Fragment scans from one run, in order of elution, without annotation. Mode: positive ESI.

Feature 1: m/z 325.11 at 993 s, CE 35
145.87 33 / 162.93 21 /
163.93 29 / 199.49 31 /
211.99 24 / 213.03 24 /
229.29 28 / 230.06 27 /
233.08 64 / 235.73 40 /
254.03 28 / 259.73 66 /
268.12 170 / 269.12 999 /
270.24 323 / 272.17 65 /
279.90 48 / 289.25 75 /
290.00 401 / 308.01 287

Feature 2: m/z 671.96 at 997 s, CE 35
287.43 586 / 315.38 283 /
447.80 501 / 491.86 277 /
567.16 999 / 654.44 171

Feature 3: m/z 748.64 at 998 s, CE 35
388.09 999 / 451.00 968 /
584.83 65

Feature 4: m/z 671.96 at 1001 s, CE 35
371.45 584 / 465.54 180 /
519.99 158 / 529.88 194 /
537.15 424 / 550.99 243 /
565.04 278 / 573.87 999 /
636.28 489

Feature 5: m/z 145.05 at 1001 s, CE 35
84.91 51 / 98.88 233 /
126.85 999

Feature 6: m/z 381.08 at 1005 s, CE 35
174.99 20 / 192.40 34 /
200.96 622 / 205.39 37 /
207.08 23 / 210.03 68 /
218.97 999 / 232.94 73 /
234.10 63 / 246.84 34 /
248.98 46 / 251.06 744 /
251.95 116 / 290.32 326 /
291.50 79 / 300.10 37 /
306.76 74 / 335.40 47 /
337.05 90 / 345.02 28 /
361.94 40 / 363.12 330

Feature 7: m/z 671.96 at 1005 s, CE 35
455.13 297 / 473.88 448 /
530.94 287 / 537.94 189 /
567.07 238 / 595.00 999 /
626.29 673

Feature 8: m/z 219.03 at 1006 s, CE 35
114.94 55 / 122.88 127 /
126.80 37 / 136.62 31 /
140.96 50 / 144.91 46 /
147.02 24 / 148.85 25 /
159.14 26 / 162.95 50 /
171.00 46 / 172.98 146 /
175.01 59 / 177.00 155 /
183.05 221 / 189.06 49 /
190.92 174 / 191.53 21 /
201.08 999 / 202.02 41 /
203.02 22

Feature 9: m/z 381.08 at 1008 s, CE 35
130.00 56 / 200.89 892 /
209.04 70 / 215.89 38 /
219.00 712 / 233.08 175 /
233.97 58 / 246.81 45 /
251.14 554 / 252.20 114 /
262.82 46 / 269.94 25 /
290.36 999 / 291.21 402 /
292.66 34 / 298.95 25 /
300.21 73 / 301.16 20 /
303.24 42 / 307.45 60 /
308.76 60 / 316.66 34 /
317.40 38 / 318.97 57 /
321.23 133 / 335.36 30 /
336.31 108 / 337.04 171 /
343.10 24 / 345.07 26 /
351.25 63 / 362.91 308

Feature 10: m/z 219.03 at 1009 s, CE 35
82.98 21 / 94.80 32 /
99.02 29 / 108.97 51 /
122.97 54 / 124.99 21 /
127.02 29 / 128.95 52 /
133.00 44 / 134.91 68 /
136.85 31 / 140.90 73 /
144.85 59 / 148.97 53 /
150.99 45 / 152.95 26 /
155.16 21 / 159.02 98 /
161.14 46 / 163.05 26 /
165.11 29 / 171.06 29 /
172.92 198 / 175.12 70 /
177.03 82 / 183.00 188 /
191.04 237 / 201.08 999 /
202.06 36

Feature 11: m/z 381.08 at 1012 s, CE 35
148.02 26 / 187.16 21 /
188.24 71 / 200.97 825 /
209.03 77 / 215.95 42 /
218.14 69 / 219.00 999 /
224.51 30 / 235.16 112 /
250.97 826 / 252.13 140 /
256.64 22 / 264.81 23 /
273.00 55 / 284.10 24 /
289.95 819 / 290.89 445 /
294.91 32 / 303.04 45 /
308.92 78 / 319.35 93 /
335.30 39 / 337.06 179 /
345.55 21 / 362.49 57 /
363.20 331

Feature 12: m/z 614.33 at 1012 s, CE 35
261.23 61 / 285.19 106 /
434.15 611 / 435.79 243 /
443.21 999 / 451.14 201 /
451.98 316 / 460.40 525 /
509.00 102 / 518.40 109 /
554.89 347 / 567.56 653 /
595.89 254 / 598.32 113 /
602.96 185

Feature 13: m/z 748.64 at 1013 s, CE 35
406.30 174 / 577.06 999 /
728.26 487

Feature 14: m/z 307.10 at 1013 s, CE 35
108.97 24 / 116.88 49 /
126.86 73 / 145.01 75 /
163.04 97 / 170.62 37 /
174.83 20 / 181.07 56 /
199.03 76 / 202.86 21 /
206.92 33 / 216.97 51 /
219.21 22 / 224.80 25 /
229.03 115 / 235.12 24 /
240.94 45 / 243.11 54 /
244.99 22 / 247.03 57 /
253.08 64 / 259.09 42 /
261.07 131 / 264.89 26 /
270.97 264 / 278.97 68 /
288.98 999

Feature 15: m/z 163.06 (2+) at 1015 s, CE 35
84.87 54 / 88.91 23 /
96.92 80 / 98.87 30 /
102.92 60 / 106.88 63 /
114.93 59 / 116.96 999 /
126.98 112 / 134.91 262 /
144.99 734

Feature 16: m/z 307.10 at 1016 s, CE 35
108.95 23 / 117.03 47 /
126.88 87 / 144.97 89 /
153.05 20 / 162.97 103 /
174.92 22 / 181.00 51 /
199.03 98 / 207.04 20 /
217.02 54 / 219.14 27 /
225.08 24 / 229.06 110 /
234.88 46 / 240.93 135 /
242.94 72 / 244.87 23 /
247.04 55 / 253.04 85 /
259.09 42 / 260.77 115 /
261.60 21 / 270.96 203 /
277.11 31 / 279.14 25 /
289.08 999

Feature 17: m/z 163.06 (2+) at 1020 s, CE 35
84.88 70 / 96.89 123 /
98.87 26 / 102.80 70 /
106.91 44 / 114.96 67 /
116.96 999 / 126.92 169 /
134.85 192 / 144.92 817

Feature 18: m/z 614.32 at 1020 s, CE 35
272.20 169 / 306.56 67 /
309.35 44 / 326.12 134 /
327.00 161 / 333.73 80 /
397.14 60 / 434.13 185 /
435.73 49 / 443.34 999 /
449.62 141 / 450.52 36 /
479.60 98 / 515.39 52 /
523.58 153 / 530.77 78 /
557.29 59 / 598.48 97

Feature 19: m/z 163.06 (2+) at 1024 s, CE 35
84.86 67 / 96.92 119 /
98.90 43 / 102.92 74 /
106.95 35 / 114.88 89 /
116.98 999 / 120.95 22 /
126.87 138 / 134.84 205 /
144.87 770

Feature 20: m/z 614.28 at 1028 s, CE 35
332.05 151 / 343.37 389 /
349.54 174 / 408.21 339 /
415.11 119 / 432.75 416 /
443.12 999 / 450.24 506 /
451.36 284 / 452.30 576 /
455.19 785 / 475.94 112 /
480.07 67 / 508.16 59 /
514.31 380 / 568.72 403 /
595.78 67 / 597.31 132

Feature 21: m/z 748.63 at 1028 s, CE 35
404.95 728 / 649.89 999 /
703.97 199

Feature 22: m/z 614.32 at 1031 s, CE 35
292.93 187 / 306.04 190 /
306.77 186 / 309.39 245 /
331.51 199 / 332.97 112 /
349.06 132 / 362.12 635 /
371.48 121 / 421.82 132 /
435.97 474 / 443.35 999 /
479.55 172 / 480.35 288 /
485.11 337 / 508.06 146 /
595.91 120

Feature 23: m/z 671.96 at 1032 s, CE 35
358.96 308 / 419.10 675 /
479.39 568 / 482.19 606 /
491.20 807 / 566.92 999 /
591.13 805 / 653.75 808 /
657.27 204

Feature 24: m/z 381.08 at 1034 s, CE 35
200.87 464 / 215.94 32 /
218.96 274 / 251.02 31 /
280.92 34 / 290.33 999 /
291.16 86 / 314.02 35 /
327.06 43 / 334.92 48 /
345.23 31 / 352.96 23 /
363.13 177

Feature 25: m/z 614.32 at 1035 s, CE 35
271.14 110 / 273.42 27 /
283.49 90 / 298.10 100 /
299.72 65 / 365.00 340 /
377.09 51 / 392.46 192 /
415.22 77 / 443.25 999 /
521.76 124 / 558.25 191 /
568.03 80 / 568.89 174

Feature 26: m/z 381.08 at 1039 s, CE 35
200.86 930 / 210.15 67 /
216.49 28 / 218.99 999 /
221.04 32 / 234.08 34 /
234.97 75 / 246.91 71 /
249.19 129 / 250.96 316 /
261.03 33 / 269.18 23 /
276.85 113 / 282.04 109 /
289.27 113 / 290.24 966 /
291.13 472 / 292.17 44 /
294.38 28 / 297.04 47 /
321.03 94 / 325.37 75 /
335.14 176 / 336.92 90 /
339.07 26 / 346.01 28 /
351.08 51 / 353.28 33 /
356.97 50 / 362.62 169 /
363.28 271

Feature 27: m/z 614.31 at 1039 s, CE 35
189.35 175 / 270.88 58 /
362.17 177 / 365.03 166 /
371.25 51 / 397.82 115 /
431.81 123 / 443.25 999 /
446.86 252 / 480.00 436 /
480.71 70 / 486.78 95 /
523.24 216 / 532.89 70 /
539.36 290 / 545.33 85

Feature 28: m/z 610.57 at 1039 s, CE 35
312.31 68 / 314.02 123 /
355.02 207 / 356.21 116 /
406.27 239 / 429.46 127 /
430.28 347 / 477.15 69 /
478.24 33 / 481.14 300 /
565.50 115 / 593.60 361 /
594.38 999

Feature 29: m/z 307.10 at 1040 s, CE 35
96.84 35 / 108.96 20 /
116.95 30 / 126.95 111 /
128.83 22 / 144.80 115 /
153.09 34 / 162.86 107 /
174.89 24 / 181.06 53 /
183.05 21 / 193.07 23 /
198.94 125 / 201.43 25 /
202.86 31 / 206.98 24 /
217.02 68 / 218.98 35 /
225.18 25 / 229.05 120 /
235.09 44 / 241.08 76 /
243.00 101 / 247.02 108 /
253.06 28 / 259.01 43 /
261.12 110 / 265.07 31 /
265.98 23 / 271.03 315 /
276.95 36 / 279.05 65 /
289.01 999

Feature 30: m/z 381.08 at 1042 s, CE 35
144.85 127 / 162.98 60 /
164.90 22 / 194.29 28 /
200.97 935 / 209.08 128 /
210.06 91 / 219.00 999 /
249.20 50 / 251.05 327 /
267.62 29 / 272.96 45 /
276.21 25 / 281.76 91 /
289.09 82 / 290.40 937 /
291.09 340 / 301.31 30 /
308.57 29 / 314.07 56 /
319.38 46 / 327.16 34 /
335.23 66 / 335.89 33 /
337.04 28 / 339.45 88 /
352.87 104 / 355.31 39 /
362.30 105 / 363.24 106

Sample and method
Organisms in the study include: Daucus carota, Capsicum annuum, Malus pumila, Brassica oleracea var. italica
MS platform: LTQ-FT (Thermo Fisher Scientific)
Sample: organism: Malus pumila; isolate: KDRI2022_SE62_KP001; tissue: fruit
Title: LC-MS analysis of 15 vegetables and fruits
